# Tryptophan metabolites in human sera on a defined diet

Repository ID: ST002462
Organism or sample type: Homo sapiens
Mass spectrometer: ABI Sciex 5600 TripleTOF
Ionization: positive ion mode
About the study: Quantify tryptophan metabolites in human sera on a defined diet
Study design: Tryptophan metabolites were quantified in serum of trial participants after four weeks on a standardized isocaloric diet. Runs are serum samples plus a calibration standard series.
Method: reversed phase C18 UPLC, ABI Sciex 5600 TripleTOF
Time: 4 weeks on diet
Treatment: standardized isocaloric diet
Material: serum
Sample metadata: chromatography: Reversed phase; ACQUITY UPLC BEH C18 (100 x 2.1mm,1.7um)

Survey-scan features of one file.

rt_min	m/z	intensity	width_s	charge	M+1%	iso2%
11.19	169.140	1.1e2	14	-	-	-
11.19	132.015	7.2e1	12	-	-	-
11.23	84.966	2.5e2	32	-	-	-
11.23	132.077	1.8e2	21	-	-	-
11.23	252.189	1.4e2	23	-	-	-
11.23	221.141	1.1e2	39	-	-	-
11.27	235.159	7.8e2	9	-	-	-
11.27	242.312	7.5e2	9	-	-	-
11.27	213.173	5.6e2	11	-	-	-
11.27	335.272	5.2e2	14	-	-	-
11.27	253.171	4.7e2	16	-	-	-
11.27	293.172	2.4e2	9	-	-	-
11.27	209.139	1.6e2	44	-	-	-
11.27	186.168	1.3e2	37	-	-	-
11.27	230.171	1.3e2	34	-	-	-
11.27	225.139	1.2e2	30	-	-	-
11.31	225.173	4.4e2	11	-	-	-
11.31	265.172	3.0e2	9	-	-	-
11.31	313.237	2.7e2	14	-	-	-
11.31	270.208	1.2e2	23	-	-	-
11.39	239.153	5.7e2	11	-	-	-
11.39	188.075	2.1e2	37	-	-	-
11.39	169.105	1.8e2	11	-	-	-
11.39	301.177	1.7e2	18	-	-	-
11.39	241.135	1.3e2	37	-	-	-
11.39	129.067	1.3e2	23	-	-	-
11.39	161.149	1.1e2	44	-	-	-
11.39	191.126	8.7e1	9	-	-	-
11.42	429.303	6.5e2	14	-	-	-
11.42	355.306	6.5e2	11	-	-	-
11.42	326.272	5.8e2	9	-	-	-
11.42	348.256	5.4e2	11	-	-	-
11.42	128.963	3.0e2	51	-	-	-
11.42	368.286	2.2e2	18	-	-	-
11.42	222.174	2.0e2	23	-	-	-
11.42	135.093	1.9e2	11	-	-	-
11.42	141.006	9.5e1	21	-	-	-
11.42	104.017	8.0e1	28	-	-	-
11.42	172.010	7.7e1	18	-	-	-
11.46	281.206	2.9e2	14	-	-	-
11.50	309.204	6.9e2	16	-	-	-
11.50	427.286	6.4e2	11	-	-	-
11.50	389.300	5.9e2	23	-	-	-
11.50	284.218	4.8e2	16	-	-	-
11.50	354.305	4.5e2	16	-	-	-
11.50	287.221	2.5e2	18	-	-	-
11.50	214.113	1.9e2	14	-	-	-
11.50	205.145	1.6e2	16	-	-	-
11.50	306.203	1.5e2	18	-	-	-
11.50	271.184	1.3e2	14	-	-	-
11.50	307.191	9.5e1	32	-	-	-
11.50	453.268	9.1e1	16	-	-	-
11.50	129.080	9.1e1	14	-	-	-
11.50	101.068	8.0e1	18	-	-	-
11.54	221.178	6.0e2	14	-	-	-
11.54	255.239	3.1e2	18	-	-	-
11.54	241.279	2.9e2	18	-	-	-
11.54	367.265	2.6e2	21	-	-	-
11.54	238.206	2.5e2	30	-	-	-
11.54	355.153	2.2e2	48	-	-	-
11.54	384.345	2.0e2	37	-	-	-
11.54	125.974	1.7e2	41	-	-	-
11.54	261.157	1.6e2	16	-	-	-
11.54	269.168	1.5e2	21	-	-	-
11.54	249.176	1.5e2	14	-	-	-
11.54	381.233	1.4e2	14	-	-	-
11.54	167.124	1.4e2	23	-	-	-
11.54	137.109	1.3e2	53	-	-	-
11.54	171.165	1.3e2	23	-	-	-
11.54	193.106	1.3e2	25	-	-	-
11.54	363.122	1.2e2	18	-	-	-
11.54	259.222	1.1e2	18	-	-	-
11.54	131.979	7.7e1	16	-	-	-
11.58	433.332	3.7e2	16	-	-	-
11.58	392.338	2.2e2	21	-	-	-
11.65	451.370	8.5e2	16	-	-	-
11.65	495.367	3.1e2	25	-	-	-
11.65	273.285	3.1e2	11	-	-	-
11.65	349.235	1.5e2	14	-	-	-
11.65	283.215	1.4e2	28	-	-	-
11.65	371.149	1.3e2	48	-	-	-
11.65	292.263	1.3e2	18	-	-	-
11.69	401.300	6.7e2	14	-	-	-
11.69	352.355	5.1e2	23	-	-	-
11.69	441.301	4.7e2	30	-	-	-
11.69	153.142	4.5e2	11	-	-	-
11.69	109.110	4.3e2	9	-	-	-
11.69	477.362	3.9e2	18	-	-	-
11.69	341.134	3.8e2	21	-	-	-
11.69	312.288	3.7e2	16	-	-	-
11.69	181.104	3.3e2	14	-	-	-
11.69	135.130	2.7e2	9	-	-	-
11.69	95.093	2.7e2	9	-	-	-
11.69	301.181	2.5e2	16	-	-	-
11.69	97.108	2.4e2	9	-	-	-
11.69	97.962	2.3e2	11	-	-	-
11.69	489.362	2.0e2	14	-	-	-
11.69	94.073	1.9e2	14	-	-	-
11.69	273.198	1.8e2	32	-	-	-
11.69	133.112	1.7e2	25	-	-	-
